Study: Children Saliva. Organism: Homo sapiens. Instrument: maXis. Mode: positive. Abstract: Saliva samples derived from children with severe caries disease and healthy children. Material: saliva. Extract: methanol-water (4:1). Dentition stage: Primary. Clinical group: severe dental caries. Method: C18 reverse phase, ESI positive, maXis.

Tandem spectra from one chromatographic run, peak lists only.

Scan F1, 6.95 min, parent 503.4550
m/z	相対強度
87.0466	0.08
123.1139	0.11
194.0727	0.07
217.8639	0.06
237.9445	0.05
246.0904	0.06
249.1412	0.08
257.0003	0.06
332.2769	0.06
349.6790	0.08
364.3236	0.07
402.3698	0.05
416.1207	0.06
423.9195	0.06
428.3469	0.05
430.3606	0.15
439.0424	0.07
469.0838	0.06
481.1368	0.05
501.2344	0.07
501.2659	0.06
503.4576	1.00

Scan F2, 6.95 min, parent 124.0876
m/z	相対強度
90.9485	0.09
98.9410	0.11
113.9637	0.32
114.9595	0.13
124.0868	1.00

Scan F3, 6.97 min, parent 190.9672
m/z	相対強度
90.9066	0.24
112.9568	0.27
121.9622	0.07
136.0999	0.16
149.9404	0.82
150.0723	0.05
150.9371	1.00
151.9307	0.25
167.9488	0.44
168.9475	0.86
179.9931	0.30
185.9607	0.28
188.0142	0.09

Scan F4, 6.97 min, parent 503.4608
m/z	相対強度
95.0795	0.07
115.9586	0.06
123.1166	0.23
135.1188	0.07
152.9998	0.07
209.9431	0.08
245.0450	0.08
263.2751	0.07
274.0141	0.06
299.2660	0.07
307.0692	0.07
334.0045	0.09
375.1878	0.06
381.1951	0.08
383.2196	0.07
420.8592	0.06
431.3692	0.10
437.9888	0.07
481.1046	0.06
482.0581	0.06
494.2960	0.06
503.4557	1.00

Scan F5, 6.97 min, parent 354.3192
m/z	相対強度
95.0201	0.19
101.0441	0.31
145.1005	0.24
181.2181	0.23
191.9652	0.24
205.8734	0.20
209.0217	0.18
273.0410	0.23
293.0187	0.22
305.2679	0.18
307.3030	0.22
313.2001	0.21
313.2458	0.20
313.2937	0.34
330.8816	0.26
331.1529	0.20
331.3007	1.00
332.1694	0.24
332.3032	0.23
336.3059	0.25
341.7595	0.20
354.3203	0.71

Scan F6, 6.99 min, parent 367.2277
m/z	相対強度
110.0723	0.77
114.0731	0.70
133.1005	0.75
178.9958	0.73
183.0622	0.58
217.0737	0.70
232.0092	0.50
236.8329	0.68
237.2201	0.88
249.1105	0.96
284.2953	0.65
301.1446	0.81
302.1224	0.63
307.2613	0.80
309.1957	0.61
312.1672	0.85
314.1927	0.74
321.1490	0.77
324.1367	0.86
346.0797	1.00
360.9799	0.55
364.8347	0.59

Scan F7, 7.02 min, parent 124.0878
m/z	相対強度
90.9454	0.12
98.9369	0.05
99.9460	0.12
113.9618	0.65
115.9628	0.10
124.0850	1.00

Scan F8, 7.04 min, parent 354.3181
m/z	相対強度
114.0904	0.18
139.1463	0.18
171.9967	0.18
185.9223	0.09
218.0331	0.11
238.0496	0.15
254.2818	0.14
267.0983	0.16
273.9428	0.12
277.2486	0.10
291.8412	0.07
293.0921	0.11
295.0327	0.12
297.2867	0.08
297.7426	0.10
312.8468	0.13
313.2967	0.11
324.2045	0.11
331.3012	1.00
332.1690	0.14
332.2525	0.09
339.2858	0.09

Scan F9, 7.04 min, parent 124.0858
m/z	相対強度
90.9478	0.16
95.0507	0.14
97.9295	0.11
98.9404	0.10
113.9623	0.19
115.9663	0.09
124.0861	1.00

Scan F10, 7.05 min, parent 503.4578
m/z	相対強度
101.0585	0.13
123.1149	0.20
184.0681	0.12
221.0815	0.10
225.1694	0.12
228.0767	0.09
246.0555	0.09
253.1048	0.14
325.9708	0.11
339.1608	0.08
392.2788	0.10
408.0319	0.10
411.3071	0.09
424.1900	0.14
430.3820	0.14
448.2446	0.09
454.2661	0.09
458.1533	0.10
464.7176	0.10
501.2509	0.12
501.3703	0.29
503.4565	1.00

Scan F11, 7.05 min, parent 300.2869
m/z	相対強度
87.0267	0.21
105.0642	0.22
111.1117	0.15
121.0973	0.12
131.9358	0.18
174.9573	0.20
202.9911	0.14
213.0987	0.11
239.2472	0.11
253.1932	0.09
256.2650	0.14
257.2664	1.00
258.2639	0.12
259.1925	0.09
263.2374	0.17
264.2430	0.14
281.2464	0.15
283.1536	0.09
283.2540	0.08
293.9013	0.15
297.9023	0.18
298.2728	0.12

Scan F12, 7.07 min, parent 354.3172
m/z	相対強度
89.0444	0.17
101.0624	0.13
189.0504	0.11
211.2393	0.12
214.0138	0.12
219.1779	0.09
281.2641	0.16
282.0128	0.20
299.1190	0.11
307.0838	0.12
313.2888	0.34
330.1484	0.16
331.3044	0.58
334.7997	0.12
335.2950	0.08
336.3012	0.12
337.1763	0.14
338.1831	0.13
338.3520	0.11
340.9564	0.14
344.7431	0.11
354.3174	1.00

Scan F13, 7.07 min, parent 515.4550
m/z	相対強度
123.1188	0.13
125.0829	0.08
194.9435	0.08
238.9763	0.07
254.9702	0.08
280.9312	0.06
305.0937	0.07
313.2787	0.08
347.1487	0.09
352.1676	0.07
354.9808	0.06
378.3271	0.07
404.1140	0.08
434.8233	0.07
442.3611	0.19
444.4110	0.09
451.3376	0.07
455.1905	0.07
455.2603	0.08
469.2188	0.07
472.2226	0.09
515.4585	1.00

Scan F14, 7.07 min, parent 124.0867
m/z	相対強度
115.9628	0.07
124.0863	1.00

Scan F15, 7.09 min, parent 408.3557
m/z	相対強度
120.9897	0.15
138.9863	0.21
163.0457	0.26
184.0715	1.00
185.0802	0.25
193.1516	0.27
239.1102	0.19
258.2368	0.20
264.2715	0.53
265.2782	0.23
307.1899	0.15
312.1755	0.20
328.1174	0.18
338.0746	0.24
345.1289	0.16
347.2253	0.21
347.3031	0.27
369.1325	0.32
385.1652	0.20
389.2964	0.20
398.3365	0.34
399.8474	0.18

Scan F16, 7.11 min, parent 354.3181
m/z	相対強度
99.0638	0.11
101.0241	0.21
117.0765	0.22
124.1168	0.14
129.0743	0.26
142.0026	0.13
147.0832	0.18
156.1427	0.12
171.0968	0.12
191.0790	0.11
204.1835	0.11
256.0410	0.11
285.2516	0.14
310.2273	0.12
313.1406	0.11
313.2909	0.28
320.3077	0.12
331.2995	0.78
332.2998	0.30
341.0700	0.16
352.3169	0.20
354.3201	1.00

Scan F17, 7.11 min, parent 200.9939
m/z	相対強度
115.9791	0.35
128.9536	0.47
130.9693	0.36
133.9898	0.25
135.1196	0.28
147.1138	0.26
150.9702	0.20
155.9727	0.17
156.9795	0.27
157.1610	0.10
158.9548	0.28
159.9687	0.96
165.1244	0.33
174.9890	0.19
176.9588	0.35
177.9796	1.00
178.9935	0.26
179.1790	0.10
182.0919	0.29
182.9648	0.33
197.0101	0.20
200.9978	0.14

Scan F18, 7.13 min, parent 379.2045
m/z	相対強度
123.1128	0.37
144.9733	0.21
225.0401	0.20
239.2346	0.29
243.0176	0.29
250.0842	0.21
293.1169	0.51
295.1259	0.25
297.1607	0.29
299.1591	0.45
313.2738	0.21
314.2810	0.22
315.1670	0.50
317.1606	0.23
317.2094	0.20
333.1718	1.00
334.1355	0.21
338.1764	0.45
339.2034	0.31
343.2461	0.20
356.1899	0.40
360.2809	0.22

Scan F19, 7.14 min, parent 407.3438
m/z	相対強度
95.0837	0.17
99.1180	0.18
120.9953	0.47
133.0856	0.24
149.0253	0.27
184.0715	1.00
206.9115	0.18
239.0514	0.17
239.2284	0.17
253.9480	0.17
264.2680	0.82
265.2726	0.18
280.2639	0.17
292.1805	0.19
294.9589	0.19
295.1975	0.28
308.8062	0.18
324.1580	0.17
343.1872	0.17
369.1931	0.26
385.8539	0.16
404.2748	0.19

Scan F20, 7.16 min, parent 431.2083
m/z	相対強度
85.1006	0.39
130.9872	0.33
149.0006	0.32
169.0002	0.31
219.0783	0.39
238.0031	0.37
256.0164	0.31
303.1808	0.31
313.2438	0.36
313.2742	1.00
329.1756	0.63
352.1833	0.49
372.1693	0.64
373.1778	0.51
385.2063	0.87
395.3581	0.32
407.2892	0.32
408.7072	0.50
413.2463	0.51
421.3289	0.31
429.2644	0.70
429.3996	0.34

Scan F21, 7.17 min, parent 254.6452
m/z	相対強度
109.0636	0.16
113.9783	0.12
123.1153	0.12
133.1010	0.13
148.9708	0.16
159.0105	0.20
164.9830	0.19
174.9777	0.11
175.8803	0.15
185.9998	0.12
187.9993	1.00
188.9950	0.12
195.1352	0.18
208.8816	0.14
212.8898	0.12
218.9246	0.12
225.9769	0.14
231.8935	0.29
231.9924	0.12
239.2337	0.29
240.0502	0.15
253.1379	0.16

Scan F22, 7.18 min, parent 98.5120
m/z	相対強度
77.0034	1.00
78.9964	0.81

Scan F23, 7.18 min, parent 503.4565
m/z	相対強度
113.1032	0.01
123.1168	0.06
124.1200	0.02
178.8757	0.01
224.9907	0.02
301.2492	0.01
319.3274	0.01
320.2936	0.01
364.3197	0.11
365.3235	0.02
366.3419	0.01
381.0094	0.01
400.0773	0.01
402.3709	0.02
403.3635	0.01
430.3659	0.28
431.3723	0.10
432.3803	0.02
486.4291	0.01
501.2768	0.02
501.3721	0.01
503.4566	1.00

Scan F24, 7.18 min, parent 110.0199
m/z	相対強度
95.9528	0.31
110.0228	1.00

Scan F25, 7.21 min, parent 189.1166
m/z	相対強度
83.0867	0.33
85.0624	0.28
86.9501	0.14
95.0896	0.33
97.0650	0.34
108.9580	0.28
113.9640	1.00
126.9714	0.35
145.0013	0.05
148.9430	0.25
149.1405	0.14
149.9370	0.26
153.9941	0.33
161.9888	0.23
174.9975	0.23
178.1121	0.95
184.0017	0.26
187.1172	0.42

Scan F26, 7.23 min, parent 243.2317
m/z	相対強度
85.1033	0.19
103.0810	0.13
121.1017	0.08
123.1164	0.06
131.1156	0.10
145.1241	0.11
159.1821	0.07
159.9693	0.13
162.9763	0.08
173.1521	0.07
178.9492	0.09
191.9803	0.05
200.9748	0.07
203.9868	0.08
205.1963	0.10
222.1099	0.13
243.2337	1.00

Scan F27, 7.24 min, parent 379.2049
m/z	相対強度
120.9979	0.30
177.0647	0.09
193.0794	0.12
232.0419	0.10
289.1777	0.12
293.1174	0.09
296.1198	0.09
297.1493	0.28
298.1497	0.09
307.1927	1.00
308.1926	0.20
309.1477	0.09
313.1435	0.13
314.1448	0.09
315.1566	0.17
316.1619	0.18
336.1880	0.12
338.1801	0.13
356.1852	0.32
358.1762	0.13
362.2692	0.10
363.2479	0.34

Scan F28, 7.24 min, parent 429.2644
m/z	相対強度
139.1699	0.16
159.0976	0.17
175.0189	0.17
204.0934	0.17
210.0811	0.14
214.0171	0.22
226.0186	0.17
231.0421	0.15
237.9908	0.21
280.1313	0.24
280.1863	0.20
317.9893	0.16
329.1873	0.14
350.0526	0.15
360.8532	0.21
386.2449	0.15
387.2288	0.16
399.1457	0.17
418.3063	0.15
427.2941	0.28
427.3453	0.27
429.2645	1.00

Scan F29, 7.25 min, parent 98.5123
m/z	相対強度
77.9972	1.00
79.0006	0.60
87.0032	0.95
90.0078	0.59
96.0110	0.62

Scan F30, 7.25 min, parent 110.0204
m/z	相対強度
77.9992	0.19
82.9967	0.14
90.9483	0.13
97.9526	0.18
98.0134	0.16
99.0126	0.69
99.9470	0.08
110.0213	1.00

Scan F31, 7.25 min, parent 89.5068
m/z	相対強度
77.9980	0.19
78.0397	0.10
82.9948	0.10
87.0032	1.00

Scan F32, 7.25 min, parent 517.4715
m/z	相対強度
82.0734	0.03
117.0770	0.03
123.1180	0.09
124.1430	0.03
149.1301	0.03
155.0927	0.03
197.0574	0.03
217.1522	0.03
232.0198	0.03
233.8430	0.03
267.1567	0.03
341.2398	0.02
357.1892	0.02
358.3116	0.03
378.3346	0.03
388.3160	0.02
444.3849	0.12
445.4029	0.04
464.2791	0.03
515.3699	0.04
515.4515	0.08
517.4728	1.00

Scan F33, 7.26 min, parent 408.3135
m/z	相対強度
126.0002	0.17
131.0493	0.25
155.0041	0.17
177.0419	0.16
184.0732	1.00
213.0470	0.17
264.2706	0.24
265.2603	0.33
266.9063	0.18
268.2775	0.16
278.2461	0.15
281.1222	0.16
305.7610	0.16
307.1859	0.17
332.1383	0.17
336.8232	0.17
343.1688	0.22
351.1512	0.18
355.1985	0.31
370.1737	0.24
373.3084	0.15
387.7526	0.21

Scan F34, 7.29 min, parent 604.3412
m/z	相対強度
86.0948	0.03
132.1017	0.03
178.0688	0.04
214.0344	0.06
220.0425	0.05
222.0569	0.08
273.1560	0.06
304.2688	0.06
305.0585	0.04
313.1960	0.08
319.1648	0.08
323.2668	0.03
372.1325	0.04
388.2364	0.04
389.2317	0.03
390.1554	0.04
418.1404	0.19
436.1529	0.03
473.2545	0.05
558.3387	0.04
577.3325	0.04
604.3392	1.00

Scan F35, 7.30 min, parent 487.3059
m/z	相対強度
86.9763	0.06
99.0793	0.06
113.1344	0.06
219.9511	0.08
233.0218	0.05
270.2733	0.09
277.0191	0.06
309.0228	0.06
312.2516	0.05
316.0875	0.06
317.0979	0.06
323.8459	0.06
345.2097	0.06
367.2713	0.07
372.2642	0.07
385.2063	0.20
387.2042	0.06
441.2565	0.05
459.2683	0.15
460.3159	0.08
485.2803	0.06
487.3078	1.00

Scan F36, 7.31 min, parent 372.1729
m/z	相対強度
85.1043	0.58
99.1143	0.16
126.9955	0.17
161.0274	0.16
163.0756	0.21
169.0912	0.24
203.0493	0.16
230.0059	0.20
230.9933	0.20
231.9867	0.20
245.2219	0.18
257.9683	0.18
279.1375	0.25
310.9338	0.29
325.1339	0.18
331.2562	0.17
332.8940	0.17
336.1995	0.18
337.2316	0.18
345.0657	0.21
370.3043	0.36
372.1763	1.00

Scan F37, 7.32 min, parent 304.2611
m/z	相対強度
125.0584	0.23
165.0863	0.22
172.9901	0.26
174.9577	0.13
177.1621	0.23
179.0703	0.28
179.1720	0.22
182.0068	0.21
200.8635	0.05
207.9693	0.16
217.8763	0.30
221.9564	0.25
246.8300	0.15
256.0743	0.12
260.0554	0.21
260.8829	0.17
264.8285	0.15
273.0549	0.17
285.1261	0.19
291.9727	0.24
304.2567	1.00

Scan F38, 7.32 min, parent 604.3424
m/z	相対強度
95.0497	0.14
145.0108	0.13
172.0993	0.17
223.2043	0.14
229.0013	0.14
246.1559	0.14
257.0482	0.15
269.0885	0.14
319.1753	0.17
319.2235	0.20
332.0221	0.16
363.1440	0.16
385.2635	0.15
392.0093	0.13
392.1369	0.19
418.1451	0.20
492.8416	0.17
519.2458	0.14
601.3730	0.14
601.4885	0.23
602.4797	0.14
604.3430	1.00

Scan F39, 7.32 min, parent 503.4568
m/z	相対強度
123.1147	0.15
139.1094	0.06
184.0706	0.10
189.1284	0.06
211.1321	0.09
225.2249	0.06
243.0888	0.07
278.9294	0.08
364.3231	0.10
412.3666	0.09
430.3696	0.27
431.3748	0.11
432.3770	0.07
444.0874	0.07
448.2212	0.06
453.9864	0.08
458.3014	0.10
466.0180	0.06
475.2539	0.07
485.7938	0.07
501.3893	0.14
503.4574	1.00

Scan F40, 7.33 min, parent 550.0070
m/z	相対強度
102.0731	0.16
113.9621	0.19
119.9591	0.16
134.0938	0.23
281.1651	0.17
293.9825	0.17
301.9231	0.15
337.1840	0.20
339.9122	0.18
340.9315	0.15
350.2695	0.19
416.9523	0.27
447.0972	0.17
501.0425	0.18
507.1898	0.16
511.7958	0.18
526.9955	1.00
530.0023	0.24
538.5297	0.20
546.2360	0.15
547.4180	0.17
547.5157	0.18

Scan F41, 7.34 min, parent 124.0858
m/z	相対強度
107.0600	0.05
113.9676	0.07
115.9634	0.18
116.9739	0.03
124.0861	1.00

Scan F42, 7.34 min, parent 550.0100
m/z	相対強度
111.1084	0.30
115.9590	1.00
139.0956	0.28
223.2036	0.22
229.9281	0.41
286.2873	0.24
313.9482	0.25
340.8940	0.26
437.2368	0.26
441.4837	0.26
451.9546	0.22
470.9745	0.28
482.4877	0.23
498.2752	0.26
526.9884	0.90
527.4999	0.48
529.5004	0.25
538.4470	0.26
538.5347	0.38
538.9937	0.24
539.0298	0.23
540.5115	0.24

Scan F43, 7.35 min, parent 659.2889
m/z	相対強度
154.0800	0.25
184.0753	0.39
186.9834	0.20
235.0882	0.28
243.0919	0.20
343.3033	0.23
345.1459	0.19
362.2121	0.20
367.7604	0.18
371.1291	0.22
393.7734	0.17
397.2702	0.20
411.1490	0.17
412.2238	0.18
421.2942	0.24
447.3777	0.17
492.0596	0.22
556.0954	0.20
561.3550	0.27
657.3847	0.20
657.4609	0.17
659.2791	1.00

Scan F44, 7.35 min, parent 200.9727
m/z	相対強度
113.9650	0.23
115.9761	0.39
158.9541	0.12
159.9709	0.65
160.9744	0.23
176.9606	0.27
177.9809	1.00
178.9734	0.19
178.9897	0.27
182.9577	0.34
188.9520	0.38
196.9688	0.25
200.9688	0.26

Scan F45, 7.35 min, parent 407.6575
m/z	相対強度
109.0997	0.31
115.9635	0.24
147.1158	0.45
153.0268	0.25
184.0732	0.71
185.1105	0.27
194.1189	0.21
221.9886	0.27
264.2701	1.00
265.2183	0.26
265.2742	0.42
311.0469	0.25
312.9368	0.27
322.1580	0.25
325.1649	0.23
341.1802	0.18
361.2065	0.25
369.2004	0.20
373.3409	0.40
387.1378	0.23
399.3404	0.28
405.3348	0.21

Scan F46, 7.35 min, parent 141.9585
m/z	相対強度
82.0277	0.17
97.9691	1.00
113.9657	0.26
141.9545	0.13

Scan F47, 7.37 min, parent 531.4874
m/z	相対強度
123.1144	0.04
134.0330	0.04
141.1234	0.05
144.0807	0.07
177.0950	0.07
229.0064	0.04
281.2173	0.06
283.1664	0.04
313.2929	0.05
331.3446	0.05
338.9878	0.04
393.3470	0.06
458.4091	0.14
459.3904	0.04
483.7751	0.04
498.2946	0.04
499.3544	0.06
510.2945	0.05
524.4124	0.05
529.4639	0.04
529.5048	0.04
531.4885	1.00

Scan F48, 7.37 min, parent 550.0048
m/z	相対強度
99.0729	0.19
115.9582	0.34
140.0689	0.17
169.0260	0.18
183.1864	0.19
184.1043	0.25
227.9251	0.33
229.9173	0.26
247.0299	0.19
250.1707	0.25
289.0029	0.18
328.9664	0.18
434.1698	0.20
485.3321	0.28
486.7524	0.18
509.6970	0.19
517.0255	0.21
526.9826	1.00
527.4919	0.24
527.9948	0.92
536.9998	0.17
538.0139	0.18

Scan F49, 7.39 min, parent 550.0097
m/z	相対強度
101.0664	0.31
115.9630	0.41
133.9725	0.57
265.0861	0.28
268.9697	0.39
304.0185	0.27
305.1473	0.39
326.8769	0.32
343.2071	0.35
380.8862	0.38
413.1709	0.28
471.4819	0.37
483.0812	0.45
508.9755	0.33
513.3998	0.60
520.2870	0.27
525.9919	0.55
526.9976	1.00
530.0029	0.37
534.4240	0.33
538.5074	0.46
541.0309	0.59

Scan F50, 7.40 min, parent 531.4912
m/z	相対強度
123.1183	0.11
124.1178	0.10
137.0971	0.09
158.1112	0.09
166.9810	0.09
207.0997	0.18
209.1517	0.08
239.1252	0.08
249.0028	0.12
253.1437	0.14
283.1562	0.17
309.1870	0.08
311.1752	0.08
315.1766	0.09
355.7675	0.07
392.3451	0.11
436.9320	0.08
458.3935	0.27
499.3504	0.10
529.0107	0.08
529.4785	0.14
531.4869	1.00

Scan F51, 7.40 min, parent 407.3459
m/z	相対強度
95.0876	0.17
132.0594	0.18
151.1472	0.14
166.1138	0.16
180.9692	0.10
184.0741	1.00
185.0781	0.22
200.0328	0.12
213.0198	0.14
257.9209	0.11
264.2729	0.51
265.2725	0.24
266.2856	0.11
277.2256	0.11
363.1842	0.12
364.1147	0.12
371.2262	0.13
385.6729	0.18
397.2017	0.11
403.0792	0.15
405.3445	0.18
407.3466	0.11

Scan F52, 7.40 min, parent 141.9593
m/z	相対強度
97.9654	0.36
99.0460	0.25
100.0001	0.40
113.9680	0.45
114.9349	0.30
115.9660	0.19
123.0803	0.34
131.9878	0.14
141.9588	1.00

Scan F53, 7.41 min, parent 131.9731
m/z	相対強度
90.9010	0.41
101.0077	0.67
107.9488	0.62
112.0195	0.90
113.9647	1.00
121.9618	0.50
131.9700	0.45

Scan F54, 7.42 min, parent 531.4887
m/z	相対強度
99.0814	0.09
155.0581	0.13
225.8573	0.08
246.8645	0.10
257.2036	0.11
315.1716	0.09
333.1504	0.09
338.1294	0.09
395.2935	0.09
428.4769	0.14
458.3973	0.27
460.4114	0.09
467.0663	0.12
493.1111	0.09
493.2829	0.08
499.7931	0.08
501.8539	0.09
502.0245	0.11
511.3621	0.10
515.8920	0.11
529.3736	0.13
531.4836	1.00

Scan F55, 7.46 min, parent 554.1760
m/z	相対強度
207.0311	0.12
208.0322	0.05
223.0627	0.74
224.0660	0.10
225.0423	0.18
226.0400	0.05
248.9886	0.05
265.0232	0.12
266.9964	0.22
281.0492	0.30
282.0521	0.04
285.0086	0.20
286.0148	0.04
297.0838	0.16
299.0624	0.20
300.0598	0.07
355.0698	0.54
356.0671	0.21
357.0692	0.10
371.1016	1.00
372.1034	0.50
373.1012	0.18

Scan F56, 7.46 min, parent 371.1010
m/z	相対強度
109.1052	0.07
148.1166	0.06
151.0257	0.05
165.1666	0.06
182.0024	0.06
207.0345	0.08
266.9989	0.21
278.9790	0.07
281.0468	0.11
285.0090	0.34
286.0190	0.05
299.0610	0.10
300.0598	0.05
303.0247	0.05
308.0233	0.08
313.2166	0.05
329.2426	0.09
355.0678	1.00
356.0689	0.13
357.0766	0.11
369.3778	0.08
371.0977	0.08

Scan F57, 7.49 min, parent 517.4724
m/z	相対強度
110.0622	0.03
119.0827	0.04
123.1161	0.13
168.1041	0.03
209.0198	0.03
209.1384	0.03
218.8659	0.04
290.2109	0.03
312.1681	0.03
326.9621	0.03
333.2433	0.03
357.2769	0.03
378.3414	0.10
399.2109	0.04
416.3895	0.07
444.3865	0.20
445.3832	0.06
446.3997	0.06
449.1333	0.03
515.2582	0.05
515.3510	0.03
517.4740	1.00

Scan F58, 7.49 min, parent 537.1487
m/z	相対強度
139.1119	0.15
207.0303	0.14
209.9266	0.14
223.0608	0.50
225.0475	0.29
233.9058	0.18
266.9983	0.22
268.0016	0.21
281.0491	0.18
285.0067	0.22
297.0644	0.14
355.0688	1.00
356.0673	0.18
357.0725	0.15
357.3139	0.15
371.0992	0.90
372.1043	0.40
373.0703	0.16
413.3290	0.16
479.6526	0.15
493.2771	0.14
516.1804	0.21

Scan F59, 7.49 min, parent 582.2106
m/z	相対強度
85.0695	0.32
223.0650	0.21
237.9944	0.23
260.1670	0.21
264.2850	0.29
283.1320	0.29
291.1582	1.00
293.1612	0.24
334.0329	0.21
357.0823	0.22
361.2190	0.25
370.9737	0.30
435.3224	0.22
435.4677	0.28
435.8160	0.32
436.3000	0.32
459.7590	0.25
493.3644	0.29
539.2409	0.23
563.4357	0.21
579.0936	0.23
579.4019	0.23

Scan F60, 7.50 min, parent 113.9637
m/z	相対強度
90.9443	0.09
100.9428	0.07
113.9638	1.00

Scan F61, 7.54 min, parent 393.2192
m/z	相対強度
170.9989	0.08
173.0103	0.14
307.1296	0.14
309.1459	0.27
311.1648	0.56
312.1679	0.09
313.1662	0.27
327.1597	0.18
329.1765	1.00
330.1782	0.23
331.1790	0.27
347.1869	0.71
348.1882	0.19
349.1865	0.23
352.1927	0.45
353.2761	0.09
354.1919	0.31
368.1984	0.08
370.2018	0.42
371.2095	0.12
372.2021	0.26
393.2225	0.13

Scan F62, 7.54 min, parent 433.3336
m/z	相対強度
102.9848	0.20
105.0008	0.25
120.9963	1.00
125.1312	0.20
289.1868	0.15
309.1499	0.12
310.1642	0.16
311.1684	0.57
312.1738	0.17
313.1679	0.15
329.1765	0.52
331.1788	0.12
345.1922	0.11
347.1918	0.13
352.1977	0.38
370.2039	0.38
371.2125	0.17
393.2132	0.23
415.3252	0.36
416.3356	0.21
431.3445	0.13
433.3398	0.36

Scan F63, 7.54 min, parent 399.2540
m/z	相対強度
112.1001	0.20
144.9812	0.32
172.9883	0.25
196.1293	0.21
200.0181	0.22
213.9969	0.22
260.0969	0.22
282.1349	0.19
315.1871	0.26
329.1887	0.19
333.1730	0.81
334.1729	0.28
351.1915	0.55
353.1858	0.29
356.1889	0.24
358.1998	0.20
374.1982	0.59
376.2050	0.22
381.2393	0.23
397.2759	0.41
397.3171	0.30
399.2564	1.00
